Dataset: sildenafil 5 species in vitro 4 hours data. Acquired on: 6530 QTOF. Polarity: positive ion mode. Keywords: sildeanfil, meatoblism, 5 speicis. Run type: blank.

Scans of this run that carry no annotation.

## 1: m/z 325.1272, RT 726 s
Strong (>15%) at m/z 104.9599; 138.9663; 178.8750; 182.0249; 202.9057; 250.9028.
Weak (<15%) at m/z 105.0140; 119.0038; 139.0008; 160.0553; 171.0695; 249.8056; 274.1069; 286.2460.

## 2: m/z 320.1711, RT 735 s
Strong (>15%) at m/z 100.0472; 125.0559; 141.0730; 144.9201; 157.9294; 184.8922; 202.9029.
Weak (<15%) at m/z 120.9868; 123.0517; 152.9001; 173.0009; 180.9655; 197.8485; 202.9456.

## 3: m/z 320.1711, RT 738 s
Strong (>15%) at m/z 100.0441; 130.9606; 144.9268; 147.0765; 156.9777; 159.8955; 184.8915; 196.9687; 202.9095.
Weak (<15%) at m/z 101.0507; 113.1049; 147.1200; 184.9361; 256.8225.

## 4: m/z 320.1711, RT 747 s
Strong (>15%) at m/z 100.0500; 111.9603; 144.8455; 159.8951; 160.0734; 160.9529; 173.9416; 194.8815; 199.0710; 202.9131; 220.9261.
Weak (<15%) at m/z 199.1327; 244.9661; 287.7832.

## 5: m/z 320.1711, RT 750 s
Strong (>15%) at m/z 100.0470; 142.0780; 173.0964; 186.9133; 202.9209.
Weak (<15%) at m/z 170.8690; 184.0916; 184.9054; 202.9637; 204.8536; 220.9125; 227.0522; 239.1441; 261.2598.

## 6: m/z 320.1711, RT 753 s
Strong (>15%) at m/z 111.0453; 123.0651; 124.9407; 150.8331; 151.9002; 159.8947; 174.9205; 202.9097.
Weak (<15%) at m/z 121.0955; 121.1282; 125.0679; 198.9174; 206.8165; 220.9368.

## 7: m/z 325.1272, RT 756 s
Strong (>15%) at m/z 148.9192; 187.2340; 202.9105; 203.9100; 220.9268.
Weak (<15%) at m/z 122.1087; 130.9210; 136.9306; 155.8285; 164.8893; 203.1692; 221.1337; 238.9556; 283.1744.

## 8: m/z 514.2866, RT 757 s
Strong (>15%) at m/z 101.0462; 117.0527; 123.0572; 133.0993; 171.1147; 250.0237; 308.8080; 319.8985; 407.1309.
Weak (<15%) at m/z 173.1270; 253.0539; 308.8656; 366.1982; 508.5093.

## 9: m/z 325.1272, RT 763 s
Strong (>15%) at m/z 120.0772; 202.9062.
Weak (<15%) at m/z 102.9413; 104.0680; 121.9537; 175.1140; 176.9442; 181.8666; 185.1269; 190.0472; 194.8710; 194.9476; 220.9082; 224.2340.

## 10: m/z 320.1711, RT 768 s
Strong (>15%) at m/z 100.0470; 102.9739; 125.0605; 171.0580; 202.9019.
Weak (<15%) at m/z 103.0064; 112.0019; 132.9607; 140.0832; 140.9054; 140.9314; 178.0966; 180.9115; 202.9755.

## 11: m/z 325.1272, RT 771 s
Strong (>15%) at m/z 100.9426; 104.9692; 130.0026; 132.9644; 173.0538; 176.9160; 178.8852; 188.9008; 202.9059; 207.0862; 220.9187; 244.8464; 262.8808.
Weak (<15%) at m/z 171.8736.

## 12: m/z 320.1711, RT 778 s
Strong (>15%) at m/z 100.0518; 111.0024; 152.9061; 170.8437; 214.9940; 261.1371.
Weak (<15%) at m/z 100.9211; 109.0633; 122.9538; 156.9706; 168.0678; 185.9588; 186.0055; 226.1761.

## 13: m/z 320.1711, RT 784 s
Strong (>15%) at m/z 100.0474; 101.0527; 121.0226; 142.9517; 143.0344; 159.1152; 166.9191; 172.9499; 179.0702; 186.9121; 196.9536; 202.9064; 215.8595; 258.9190.

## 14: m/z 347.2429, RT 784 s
Strong (>15%) at m/z 105.0659; 107.0823; 109.1002; 109.1328; 126.9781; 152.9087; 200.9190; 202.9313; 206.8126; 214.8465; 222.8692; 232.8690; 232.9341; 244.8842.

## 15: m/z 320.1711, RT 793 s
Strong (>15%) at m/z 100.0486; 101.0492; 208.1176.
Weak (<15%) at m/z 100.1169; 101.0758; 125.0615; 127.0025; 140.9153; 144.9143; 152.9489; 162.8081; 184.9000; 195.0131; 202.9031.

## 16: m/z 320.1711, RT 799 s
Strong (>15%) at m/z 100.0495; 140.9866; 146.1278; 202.9001; 220.9187.
Weak (<15%) at m/z 102.9432; 118.0853; 123.0784; 132.9541; 165.8537; 193.1379; 198.9216; 204.9015; 306.7755.

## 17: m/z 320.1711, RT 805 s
Strong (>15%) at m/z 100.0490; 100.9256; 100.9990; 101.0463; 102.0436; 114.9813; 120.0683; 125.0590; 126.9443; 140.9464; 152.9013; 156.9783; 202.9048.
Weak (<15%) at m/z 156.8945.

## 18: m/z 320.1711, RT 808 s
Strong (>15%) at m/z 100.0492; 108.0420; 122.1038; 134.9644; 142.8872; 147.0943; 201.9151; 202.9045; 220.9238.
Weak (<15%) at m/z 125.0576; 179.8949; 196.9573; 213.0764; 256.8445.

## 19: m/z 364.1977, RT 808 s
Strong (>15%) at m/z 100.0458; 120.9465; 133.0705; 136.0642; 152.8981; 157.0980; 159.8946; 188.9022; 198.8474; 202.9188; 221.0850; 247.0699; 259.0902.
Weak (<15%) at m/z 156.8943.

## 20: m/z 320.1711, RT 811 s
Strong (>15%) at m/z 100.0498; 102.0057; 124.9539; 125.0590; 141.9199; 170.0983; 182.9046; 184.8998; 188.9040; 202.9067; 214.8612; 256.8315.
Weak (<15%) at m/z 198.9562; 292.8479.

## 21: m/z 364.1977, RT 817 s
Strong (>15%) at m/z 108.0442; 109.0441; 128.8917; 129.1328; 136.0649; 192.9297; 196.8642; 199.0364; 215.8702; 232.0959; 232.8771; 236.8677; 258.8530; 282.8692.

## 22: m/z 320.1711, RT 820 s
Strong (>15%) at m/z 100.0471; 122.9434; 125.0596; 134.8956; 152.9052; 158.9305; 175.8406; 198.9312; 220.9270; 230.8775; 259.3148.
Weak (<15%) at m/z 176.0045; 184.9051; 202.9075.

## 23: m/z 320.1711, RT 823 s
Strong (>15%) at m/z 100.0484; 100.9037; 119.0812; 125.0597; 143.0941; 143.1234; 156.0247; 161.8919; 162.9029; 175.0751; 188.9061; 202.9070; 218.8991; 252.8462.

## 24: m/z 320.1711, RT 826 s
Strong (>15%) at m/z 100.0453; 118.9195; 125.0173; 145.0173; 153.9061; 156.8872; 170.1049; 171.0689; 190.0240; 202.9110; 215.8651.
Weak (<15%) at m/z 125.0536; 175.0216; 200.9392.

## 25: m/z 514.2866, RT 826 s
Strong (>15%) at m/z 102.0498; 123.0034; 184.0419; 208.1179; 229.1309; 234.0973; 294.7869.
Weak (<15%) at m/z 184.1084; 184.2095; 209.0553; 239.1391; 245.8536; 378.8402; 452.7541.

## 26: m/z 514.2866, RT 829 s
Strong (>15%) at m/z 100.0448; 101.0435; 329.8547.
Weak (<15%) at m/z 141.0809; 199.0291; 201.1094; 238.8848; 280.7304; 329.9095; 330.0726; 338.7642; 345.8520; 392.8776; 419.8656.

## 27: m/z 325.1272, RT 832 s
Strong (>15%) at m/z 107.0532; 109.9442; 120.9481; 153.0048; 202.9099; 291.7546.
Weak (<15%) at m/z 120.0306; 153.0524; 160.8856; 204.8863; 229.1322; 237.7536; 276.0337; 312.8412.

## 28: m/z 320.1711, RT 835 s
Strong (>15%) at m/z 100.0441; 126.9468; 181.0048; 202.9080; 214.8591.
Weak (<15%) at m/z 103.1118; 107.0491; 110.0625; 125.0683; 156.9818; 168.9048; 204.9221; 218.8666; 279.0753.

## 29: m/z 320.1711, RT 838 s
Strong (>15%) at m/z 100.0500; 114.0054; 120.9480; 154.9952; 167.0709; 188.9222; 202.9099; 244.1290.
Weak (<15%) at m/z 105.0806; 150.9010; 171.0718; 198.9279; 200.9147; 209.8765.

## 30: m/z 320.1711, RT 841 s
Strong (>15%) at m/z 100.0459; 117.0668; 134.9070; 140.9653; 159.9712; 160.9478; 196.8716; 202.9071; 220.9209.
Weak (<15%) at m/z 100.0934; 105.0272; 111.8932; 184.8946; 272.9099.
